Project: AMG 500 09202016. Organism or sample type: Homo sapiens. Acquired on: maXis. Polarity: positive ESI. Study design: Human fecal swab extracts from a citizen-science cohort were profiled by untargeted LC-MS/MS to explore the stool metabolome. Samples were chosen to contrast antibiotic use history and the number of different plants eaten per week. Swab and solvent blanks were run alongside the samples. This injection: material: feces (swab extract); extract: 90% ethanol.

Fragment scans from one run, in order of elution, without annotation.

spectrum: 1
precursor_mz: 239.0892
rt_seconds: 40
mz: [81.072, 85.105, 89.056, 96.043, 124.084, 133.083, 148.078, 149.932, 156.076, 197.133, 199.059, 210.951, 214.942, 215.913, 217.018, 226.860, 233.943, 236.934, 239.091]
int: [30, 52, 47, 43, 50, 84, 64, 13, 22, 33, 35, 43, 36, 24, 30, 35, 38, 47, 1000]

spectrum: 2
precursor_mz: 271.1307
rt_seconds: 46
mz: [89.058, 100.993, 113.059, 118.996, 124.990, 139.017, 139.048, 149.032, 152.080, 161.063, 163.027, 181.037, 186.928, 188.014, 201.921, 202.104, 207.052, 225.060, 225.916, 229.058, 230.246, 233.064, 239.994, 247.036, 247.086, 249.113, 251.078, 252.086, 255.107, 257.001, 269.087, 271.129]
int: [21, 40, 30, 33, 20, 15, 29, 38, 19, 52, 56, 55, 14, 38, 28, 32, 77, 24, 19, 39, 25, 55, 17, 23, 45, 45, 136, 25, 34, 23, 25, 1000]

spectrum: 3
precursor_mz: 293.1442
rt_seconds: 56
mz: [89.063, 115.084, 121.101, 132.078, 145.011, 168.926, 174.070, 181.036, 187.093, 189.046, 192.024, 193.134, 204.946, 206.940, 207.061, 208.126, 208.849, 209.862, 215.136, 217.869, 225.063, 227.097, 229.114, 233.070, 250.086, 251.078, 252.072, 255.127, 259.081, 269.978, 271.847, 277.914, 284.919, 287.003, 291.185, 293.143]
int: [76, 36, 38, 85, 61, 43, 56, 181, 40, 58, 51, 60, 63, 25, 103, 40, 24, 63, 61, 33, 49, 52, 56, 215, 49, 152, 58, 72, 33, 119, 43, 65, 70, 90, 54, 1000]

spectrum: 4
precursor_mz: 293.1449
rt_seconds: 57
mz: [89.059, 112.087, 143.873, 151.064, 151.979, 154.082, 158.981, 161.066, 163.023, 168.086, 171.873, 173.081, 173.918, 174.068, 178.086, 178.971, 181.037, 183.097, 189.048, 192.916, 193.140, 197.096, 217.986, 225.064, 228.153, 229.980, 231.068, 231.198, 249.118, 251.055, 251.081, 255.200, 265.916, 277.909, 278.105, 293.144]
int: [63, 27, 23, 22, 14, 17, 18, 29, 19, 13, 17, 19, 17, 25, 14, 15, 48, 18, 14, 22, 13, 15, 13, 29, 16, 14, 14, 25, 20, 13, 54, 14, 13, 19, 28, 1000]

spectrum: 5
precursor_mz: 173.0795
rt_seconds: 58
mz: [84.962, 107.051, 119.084, 126.971, 131.928, 131.977, 132.004, 134.010, 149.939, 149.986, 150.015, 155.978, 156.092, 167.973, 173.079]
int: [96, 102, 119, 93, 110, 87, 203, 99, 224, 134, 155, 99, 66, 233, 1000]

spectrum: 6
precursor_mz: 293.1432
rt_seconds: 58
mz: [84.081, 85.064, 89.065, 97.064, 122.969, 137.078, 143.000, 145.014, 150.089, 152.105, 161.063, 163.026, 177.033, 181.036, 189.045, 196.088, 199.977, 206.963, 207.050, 211.029, 225.061, 227.944, 251.083, 252.084, 252.976, 265.033, 265.092, 271.121, 271.158, 277.087, 278.301, 293.143]
int: [40, 47, 55, 43, 72, 35, 38, 82, 47, 35, 137, 185, 44, 88, 63, 40, 50, 18, 67, 30, 38, 25, 143, 47, 50, 40, 30, 42, 47, 54, 33, 1000]

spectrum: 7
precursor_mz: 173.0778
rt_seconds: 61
mz: [84.960, 98.999, 110.978, 131.974, 136.930, 138.991, 141.044, 142.962, 143.996, 148.982, 149.941, 150.013, 150.036, 151.938, 152.013, 155.074, 162.006, 167.943, 173.076]
int: [189, 68, 81, 70, 124, 73, 54, 135, 103, 219, 284, 273, 100, 70, 89, 108, 89, 65, 1000]

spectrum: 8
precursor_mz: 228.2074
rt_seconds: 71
mz: [93.068, 105.931, 114.970, 119.000, 121.102, 122.060, 128.950, 132.993, 136.955, 142.970, 145.958, 146.964, 148.976, 154.963, 156.140, 163.939, 170.925, 181.928, 181.951, 184.925, 186.193, 186.958, 187.043, 191.106, 199.924, 204.969, 206.903, 207.009]
int: [138, 161, 438, 152, 355, 152, 249, 161, 383, 83, 138, 161, 138, 194, 138, 544, 65, 120, 1000, 129, 157, 369, 120, 92, 152, 650, 97, 175]

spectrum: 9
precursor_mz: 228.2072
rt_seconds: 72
mz: [105.033, 112.976, 113.961, 121.100, 128.936, 131.973, 135.944, 136.957, 137.961, 139.040, 139.090, 139.963, 141.957, 142.968, 146.930, 146.958, 153.956, 158.003, 161.047, 163.942, 181.948, 183.151, 204.757, 204.966, 209.114]
int: [181, 132, 483, 117, 127, 93, 346, 166, 219, 195, 141, 117, 171, 117, 54, 181, 176, 107, 59, 132, 1000, 83, 59, 951, 200]

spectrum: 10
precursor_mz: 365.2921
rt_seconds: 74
mz: [83.084, 100.077, 131.004, 131.085, 148.070, 156.137, 157.139, 165.092, 178.985, 183.149, 184.154, 189.008, 193.989, 200.863, 207.878, 214.916, 231.040, 239.000, 239.873, 243.104, 261.141, 276.032, 277.905, 282.894, 291.051, 294.889, 295.054, 307.861, 310.932, 317.033, 318.161, 332.187, 335.150, 337.202, 343.823, 357.222]
int: [34, 112, 48, 29, 36, 413, 106, 43, 31, 1000, 140, 40, 35, 57, 53, 50, 25, 43, 39, 54, 56, 31, 37, 48, 24, 53, 27, 34, 30, 43, 45, 40, 25, 41, 24, 28]

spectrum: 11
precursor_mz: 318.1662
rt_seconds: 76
mz: [86.098, 89.060, 117.069, 124.063, 124.085, 149.133, 163.031, 184.113, 194.092, 202.123, 207.980, 209.064, 221.919, 227.000, 227.110, 231.072, 240.844, 241.892, 245.015, 245.185, 249.061, 251.090, 252.841, 255.072, 256.150, 257.162, 267.882, 267.911, 272.049, 284.923, 293.855, 299.057, 301.125, 316.158, 318.165]
int: [42, 155, 33, 48, 47, 33, 53, 45, 32, 58, 80, 61, 71, 36, 39, 39, 32, 50, 36, 58, 24, 70, 29, 65, 42, 39, 27, 48, 35, 35, 48, 35, 30, 86, 1000]

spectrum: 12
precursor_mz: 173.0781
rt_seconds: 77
mz: [92.902, 97.996, 99.001, 100.078, 107.948, 109.102, 112.955, 118.004, 125.966, 130.939, 130.966, 131.930, 138.063, 143.979, 145.077, 147.066, 148.975, 149.938, 150.014, 153.958, 154.079, 155.977, 161.084, 173.080]
int: [158, 222, 127, 196, 152, 101, 240, 184, 171, 234, 361, 633, 247, 279, 893, 222, 215, 722, 823, 329, 240, 279, 234, 1000]

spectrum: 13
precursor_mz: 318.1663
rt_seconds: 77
mz: [89.062, 103.073, 132.105, 133.089, 138.063, 143.992, 154.065, 162.875, 173.069, 189.043, 193.067, 205.130, 213.138, 217.822, 227.199, 231.099, 233.070, 239.926, 246.139, 248.154, 248.938, 255.142, 255.234, 257.171, 265.029, 266.139, 268.923, 298.015, 298.744, 300.148, 300.239, 301.154, 310.055, 313.211, 316.666, 318.164]
int: [143, 52, 111, 98, 61, 77, 64, 68, 52, 73, 34, 57, 52, 50, 68, 105, 61, 64, 57, 130, 66, 98, 50, 82, 68, 64, 50, 89, 30, 32, 39, 93, 80, 43, 70, 1000]

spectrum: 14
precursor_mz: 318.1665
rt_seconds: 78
mz: [87.044, 89.058, 102.068, 133.089, 134.076, 134.083, 155.100, 157.133, 171.035, 176.992, 177.114, 211.009, 211.035, 234.047, 257.014, 257.160, 271.145, 300.028, 304.117, 318.166]
int: [64, 95, 41, 45, 33, 43, 64, 31, 44, 44, 53, 37, 44, 37, 44, 35, 16, 35, 25, 1000]

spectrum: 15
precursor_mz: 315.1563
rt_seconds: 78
mz: [95.013, 101.964, 116.965, 129.076, 144.079, 145.015, 155.083, 156.135, 158.055, 161.070, 163.028, 173.067, 174.899, 175.069, 181.046, 183.074, 190.971, 193.081, 207.027, 207.052, 229.082, 229.905, 232.125, 248.902, 251.078, 254.208, 256.888, 270.977, 271.021, 277.111, 278.107, 288.152, 293.144, 293.912, 310.917, 315.159]
int: [68, 39, 40, 58, 78, 91, 49, 32, 59, 67, 66, 58, 32, 44, 28, 42, 39, 39, 52, 79, 38, 42, 56, 42, 117, 41, 47, 45, 40, 41, 33, 45, 51, 40, 39, 1000]

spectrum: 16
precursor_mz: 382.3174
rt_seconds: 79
mz: [85.064, 119.078, 150.846, 155.115, 156.051, 156.083, 156.138, 176.058, 183.149, 184.150, 187.065, 199.131, 200.134, 200.174, 203.083, 217.093, 223.102, 230.107, 241.061, 244.907, 249.125, 250.059, 257.121, 259.241, 259.872, 263.091, 278.889, 293.196, 317.181, 321.074, 336.172, 345.818, 358.027, 359.374, 375.224, 380.176]
int: [21, 19, 16, 29, 16, 26, 368, 40, 1000, 169, 24, 162, 58, 25, 35, 21, 34, 26, 24, 19, 20, 26, 16, 24, 19, 27, 24, 67, 20, 21, 26, 36, 21, 24, 20, 24]

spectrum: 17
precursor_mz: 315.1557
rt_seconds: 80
mz: [84.081, 89.058, 105.035, 112.990, 133.088, 133.966, 134.014, 144.077, 166.089, 174.070, 180.102, 181.045, 183.068, 184.107, 189.041, 196.085, 207.062, 208.055, 233.054, 251.066, 251.085, 263.909, 266.912, 277.092, 278.188, 278.970, 280.142, 283.174, 284.915, 292.907, 293.144, 302.934, 309.912, 313.129, 313.158, 315.159]
int: [30, 86, 30, 29, 66, 33, 22, 21, 93, 21, 34, 21, 26, 21, 25, 38, 26, 22, 35, 26, 52, 43, 28, 41, 26, 33, 40, 39, 28, 25, 77, 26, 25, 21, 34, 1000]

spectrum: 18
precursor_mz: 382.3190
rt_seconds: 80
mz: [121.099, 128.040, 138.126, 144.993, 156.138, 156.992, 157.139, 166.089, 175.067, 182.950, 183.148, 184.153, 186.052, 189.101, 193.081, 199.131, 201.073, 202.979, 205.126, 220.130, 223.160, 230.106, 243.028, 243.207, 261.088, 261.153, 271.128, 276.138, 281.186, 293.198, 294.127, 335.147, 341.140, 349.138, 360.793, 374.984]
int: [20, 16, 17, 24, 308, 15, 35, 18, 42, 16, 1000, 102, 17, 15, 18, 161, 17, 16, 15, 39, 15, 25, 17, 18, 15, 18, 18, 15, 16, 18, 16, 17, 15, 15, 17, 17]

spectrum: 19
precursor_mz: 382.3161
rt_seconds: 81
mz: [74.931, 109.100, 147.118, 155.097, 156.139, 157.141, 158.066, 183.149, 184.154, 187.140, 193.167, 199.091, 199.129, 200.137, 200.178, 203.116, 205.131, 212.133, 222.035, 222.992, 230.101, 251.111, 257.079, 284.029, 293.199, 295.094, 313.212, 314.143, 326.149, 333.848, 335.190, 353.059, 355.948, 358.253, 361.997, 367.184]
int: [17, 20, 22, 22, 250, 31, 26, 1000, 30, 15, 23, 16, 144, 29, 34, 23, 37, 29, 29, 22, 21, 17, 18, 17, 27, 19, 16, 19, 23, 23, 24, 23, 19, 18, 20, 16]

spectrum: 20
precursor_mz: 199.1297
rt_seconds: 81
mz: [89.940, 107.951, 108.131, 110.067, 114.969, 115.969, 128.954, 135.945, 146.960, 151.005, 151.950, 153.960, 156.138, 156.953, 158.005, 158.957, 171.964, 174.985, 176.014, 176.966, 183.151, 184.213, 184.987, 187.926, 194.994, 195.069, 199.130]
int: [84, 229, 129, 120, 145, 141, 554, 233, 349, 100, 76, 165, 141, 197, 157, 96, 153, 137, 221, 663, 385, 68, 173, 100, 125, 44, 1000]

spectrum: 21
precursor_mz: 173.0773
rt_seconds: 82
mz: [89.930, 97.993, 116.000, 121.968, 122.018, 127.109, 128.985, 129.101, 131.928, 134.008, 136.067, 137.904, 138.066, 145.074, 147.073, 148.071, 149.940, 150.015, 150.076, 151.014, 154.079, 155.972, 156.128, 157.082, 160.951, 161.085, 167.952, 167.972, 168.023, 173.077]
int: [114, 329, 86, 169, 294, 122, 75, 86, 118, 263, 310, 180, 349, 1000, 165, 118, 271, 498, 86, 141, 298, 82, 98, 82, 94, 177, 102, 161, 98, 780]

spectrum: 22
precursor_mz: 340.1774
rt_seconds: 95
mz: [89.058, 111.073, 115.074, 124.076, 138.980, 144.074, 156.123, 158.041, 162.994, 163.975, 177.109, 195.150, 207.894, 216.028, 232.827, 232.953, 243.181, 244.897, 246.133, 250.099, 256.080, 269.992, 270.861, 275.904, 293.126, 303.040, 310.888, 315.889, 322.201, 331.214, 337.670, 337.971, 338.677, 340.181]
int: [79, 42, 47, 22, 35, 42, 41, 26, 42, 35, 34, 34, 30, 49, 83, 45, 24, 49, 38, 34, 57, 50, 42, 37, 28, 31, 64, 33, 41, 28, 37, 31, 43, 1000]

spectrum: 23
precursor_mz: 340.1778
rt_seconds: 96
mz: [89.059, 99.079, 102.067, 117.070, 124.079, 125.962, 129.050, 133.085, 177.109, 182.930, 183.097, 184.115, 189.046, 205.125, 206.134, 237.113, 251.169, 259.931, 262.868, 264.912, 292.881, 296.908, 306.854, 308.082, 313.198, 319.879, 329.898, 333.896, 338.173, 340.179]
int: [49, 37, 40, 41, 40, 28, 40, 39, 62, 36, 41, 41, 37, 30, 14, 36, 54, 33, 35, 31, 34, 27, 35, 33, 28, 34, 26, 35, 57, 1000]

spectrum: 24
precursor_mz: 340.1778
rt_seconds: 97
mz: [80.053, 89.061, 95.050, 99.080, 120.982, 133.086, 164.106, 170.968, 173.075, 177.111, 181.014, 182.081, 190.111, 199.864, 201.024, 240.912, 244.919, 250.881, 253.840, 261.039, 275.045, 277.000, 277.026, 283.167, 288.896, 291.888, 295.216, 315.885, 315.950, 322.867, 340.177]
int: [39, 65, 35, 52, 33, 55, 40, 35, 38, 70, 40, 36, 20, 32, 29, 19, 27, 27, 30, 20, 58, 26, 20, 37, 34, 19, 34, 43, 24, 37, 1000]

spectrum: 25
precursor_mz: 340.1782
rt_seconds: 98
mz: [86.096, 89.061, 90.064, 107.067, 124.078, 131.001, 131.052, 133.087, 149.007, 149.128, 155.096, 178.998, 200.030, 203.024, 245.890, 250.066, 251.081, 252.086, 252.891, 266.147, 271.958, 284.943, 286.889, 292.945, 293.094, 318.860, 318.923, 327.866, 329.211, 333.888, 337.664, 338.184, 340.180]
int: [57, 38, 55, 38, 64, 32, 40, 32, 37, 23, 44, 28, 37, 26, 33, 30, 22, 48, 33, 39, 44, 21, 24, 31, 39, 32, 51, 43, 37, 36, 43, 36, 1000]

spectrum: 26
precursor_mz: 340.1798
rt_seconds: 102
mz: [87.044, 89.059, 133.088, 139.109, 144.079, 155.098, 157.079, 170.967, 171.063, 177.111, 178.111, 191.977, 207.058, 219.053, 222.137, 243.127, 246.137, 246.903, 252.848, 258.889, 260.007, 270.897, 271.141, 281.140, 291.904, 308.798, 314.903, 330.123, 331.033, 335.891, 338.171, 338.198, 340.178]
int: [34, 20, 32, 25, 60, 36, 39, 23, 32, 23, 30, 24, 28, 22, 27, 50, 24, 20, 19, 25, 33, 33, 25, 38, 35, 25, 24, 30, 18, 20, 47, 25, 1000]

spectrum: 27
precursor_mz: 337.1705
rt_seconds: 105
mz: [83.084, 87.041, 89.061, 103.037, 110.994, 126.041, 133.089, 134.090, 144.075, 151.066, 152.060, 166.002, 166.087, 177.112, 181.038, 183.080, 218.095, 219.123, 225.044, 225.066, 233.067, 235.046, 237.063, 251.084, 259.139, 272.868, 277.097, 283.176, 291.057, 306.167, 309.930, 313.116, 315.157, 335.152, 335.239, 337.171]
int: [71, 71, 92, 88, 71, 103, 181, 114, 254, 71, 97, 80, 163, 181, 194, 97, 86, 95, 75, 103, 135, 84, 97, 118, 75, 82, 80, 73, 73, 95, 80, 77, 133, 73, 114, 1000]

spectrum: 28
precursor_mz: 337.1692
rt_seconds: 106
mz: [89.059, 121.048, 124.075, 133.086, 135.119, 144.077, 161.064, 166.090, 171.098, 173.075, 183.084, 188.103, 207.053, 221.146, 224.134, 224.889, 225.037, 233.054, 239.151, 259.106, 268.272, 269.926, 277.099, 308.063, 315.384, 316.162, 320.127, 323.158, 331.216, 335.140, 335.174, 337.170]
int: [269, 42, 38, 167, 40, 299, 47, 130, 39, 37, 72, 53, 52, 50, 42, 37, 39, 38, 58, 36, 49, 38, 74, 40, 42, 54, 38, 40, 76, 43, 73, 1000]

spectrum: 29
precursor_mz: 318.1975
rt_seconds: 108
mz: [79.937, 80.054, 84.957, 89.026, 89.059, 102.068, 107.070, 117.089, 124.079, 124.118, 132.961, 133.085, 142.060, 146.095, 151.992, 156.135, 161.119, 164.109, 175.125, 177.112, 198.071, 205.097, 211.944, 219.994, 221.133, 231.068, 239.143, 255.232, 266.176, 266.908, 269.868, 283.165, 285.899, 290.881, 293.895, 300.117]
int: [24, 165, 26, 50, 755, 81, 48, 33, 165, 44, 25, 1000, 22, 157, 29, 31, 24, 36, 33, 118, 39, 27, 30, 45, 39, 24, 33, 45, 28, 79, 34, 40, 31, 29, 76, 40]

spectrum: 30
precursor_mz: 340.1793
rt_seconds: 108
mz: [85.029, 89.060, 107.072, 111.069, 122.095, 133.087, 164.105, 166.984, 180.136, 189.040, 196.121, 207.059, 214.100, 244.133, 248.984, 253.086, 263.076, 267.055, 303.100, 305.901, 314.851, 316.165, 333.170, 333.882, 337.182, 338.172, 338.674, 340.178]
int: [16, 41, 32, 14, 14, 75, 15, 13, 14, 16, 15, 18, 14, 16, 11, 17, 12, 18, 10, 11, 16, 17, 16, 14, 17, 53, 20, 1000]

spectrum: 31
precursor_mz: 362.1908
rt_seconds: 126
mz: [89.059, 90.058, 130.069, 133.085, 159.100, 163.096, 169.100, 178.113, 183.896, 190.957, 194.997, 236.968, 244.009, 255.225, 276.994, 304.811, 307.135, 323.873, 330.684, 333.159, 352.874, 359.191, 359.688, 360.253, 362.194]
int: [26, 28, 11, 40, 17, 21, 24, 26, 17, 11, 15, 22, 24, 12, 14, 19, 17, 21, 22, 21, 13, 23, 21, 22, 1000]

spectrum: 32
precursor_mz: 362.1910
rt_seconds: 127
mz: [86.094, 89.061, 102.067, 104.987, 126.133, 129.029, 131.071, 133.085, 134.090, 137.012, 138.889, 139.038, 144.082, 145.978, 163.909, 173.986, 175.096, 177.110, 188.107, 208.062, 262.978, 277.088, 287.133, 301.877, 310.125, 312.046, 327.251, 334.069, 338.947, 340.018, 357.229, 359.660, 359.694, 360.183, 360.220, 362.192]
int: [16, 40, 31, 12, 12, 16, 16, 32, 15, 12, 14, 22, 23, 12, 14, 11, 22, 13, 14, 16, 11, 11, 15, 15, 15, 16, 15, 13, 18, 15, 18, 17, 20, 27, 13, 1000]

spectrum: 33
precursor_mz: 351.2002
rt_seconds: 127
mz: [89.058, 90.064, 102.065, 120.082, 123.043, 123.117, 133.087, 144.057, 144.073, 145.050, 146.091, 155.098, 166.092, 175.099, 177.054, 177.112, 179.046, 188.103, 193.066, 195.128, 199.172, 208.030, 210.117, 212.140, 212.938, 243.147, 250.151, 283.175, 293.031, 293.055, 303.193, 305.134, 349.185]
int: [1000, 93, 158, 122, 97, 93, 738, 140, 129, 154, 143, 129, 394, 140, 93, 681, 90, 222, 118, 172, 90, 122, 151, 90, 122, 194, 140, 93, 93, 118, 140, 111, 333]

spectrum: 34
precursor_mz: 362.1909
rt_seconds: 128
mz: [80.053, 87.040, 89.061, 102.067, 126.026, 133.085, 134.090, 144.077, 154.055, 159.078, 166.090, 177.113, 189.104, 190.058, 190.105, 203.038, 239.146, 259.081, 261.140, 262.092, 274.914, 284.896, 293.973, 321.844, 331.655, 337.678, 344.413, 355.886, 358.116, 359.685, 359.919, 360.185, 360.681, 362.192]
int: [8, 8, 49, 26, 10, 57, 13, 15, 8, 9, 17, 26, 8, 8, 8, 9, 12, 8, 9, 11, 9, 8, 9, 9, 10, 9, 9, 8, 11, 19, 10, 60, 9, 1000]

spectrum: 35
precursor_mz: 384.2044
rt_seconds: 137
mz: [80.052, 87.044, 89.059, 91.065, 100.029, 102.069, 124.079, 125.087, 131.073, 133.085, 146.089, 155.101, 172.100, 177.111, 177.866, 188.103, 192.989, 198.091, 221.135, 232.122, 282.011, 283.169, 324.087, 334.019, 337.849, 338.156, 343.164, 345.087, 351.193, 363.702, 368.207, 376.225, 381.204, 381.696, 382.200, 384.205]
int: [58, 118, 370, 41, 36, 94, 30, 27, 48, 231, 33, 44, 23, 79, 22, 23, 29, 28, 30, 24, 24, 21, 23, 22, 27, 24, 23, 30, 25, 25, 22, 33, 41, 105, 56, 1000]

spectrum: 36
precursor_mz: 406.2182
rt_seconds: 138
mz: [87.042, 89.059, 90.066, 102.065, 124.082, 131.074, 133.085, 134.088, 137.047, 144.077, 145.081, 155.109, 166.088, 177.113, 188.104, 199.123, 206.116, 210.080, 210.114, 221.138, 227.013, 249.154, 267.184, 271.053, 277.094, 277.152, 323.128, 339.227, 403.660, 403.712, 404.207, 406.218]
int: [14, 118, 12, 14, 19, 12, 94, 21, 11, 42, 12, 11, 50, 29, 48, 9, 12, 9, 9, 11, 12, 12, 9, 11, 10, 10, 9, 10, 9, 34, 50, 1000]

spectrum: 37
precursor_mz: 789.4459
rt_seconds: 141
mz: [81.030, 87.038, 89.057, 105.069, 131.069, 133.083, 161.100, 174.001, 221.095, 234.953, 275.173, 306.246, 355.223, 364.049, 382.027, 416.215, 421.973, 431.257, 434.173, 450.404, 487.169, 509.768, 537.199, 547.512, 554.594, 585.269, 616.576, 626.366, 703.111, 719.457, 760.038, 768.458, 775.635, 787.400, 787.442, 789.447]
int: [15, 14, 24, 15, 18, 36, 20, 13, 23, 15, 17, 15, 16, 17, 15, 15, 13, 18, 14, 18, 16, 19, 19, 23, 17, 19, 14, 14, 15, 14, 17, 29, 15, 22, 27, 1000]

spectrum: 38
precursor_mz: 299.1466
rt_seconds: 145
mz: [85.098, 89.060, 124.081, 128.118, 131.068, 148.072, 158.020, 169.123, 170.991, 171.082, 172.129, 182.036, 202.104, 205.966, 218.034, 225.221, 257.236, 268.054, 279.239, 281.130, 283.036, 289.139, 292.090, 297.175, 297.206, 299.147]
int: [41, 79, 131, 142, 112, 66, 107, 71, 96, 87, 66, 87, 98, 90, 128, 112, 104, 104, 98, 63, 60, 112, 55, 123, 60, 1000]

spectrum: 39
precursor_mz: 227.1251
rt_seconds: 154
mz: [79.056, 93.071, 107.085, 128.950, 145.955, 146.966, 163.139, 166.124, 170.085, 172.991, 181.951, 181.982, 184.099, 184.962, 185.097, 227.123]
int: [58, 63, 134, 109, 105, 107, 63, 54, 88, 109, 195, 88, 105, 88, 58, 1000]

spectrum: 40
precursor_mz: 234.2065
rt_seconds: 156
mz: [88.076, 117.070, 118.085, 128.062, 137.085, 141.088, 162.134, 184.979, 185.023, 186.185, 187.810, 202.139, 207.032, 216.200, 225.044, 227.828, 228.912, 234.209]
int: [94, 66, 54, 39, 37, 54, 36, 54, 62, 354, 19, 62, 36, 111, 128, 51, 39, 1000]
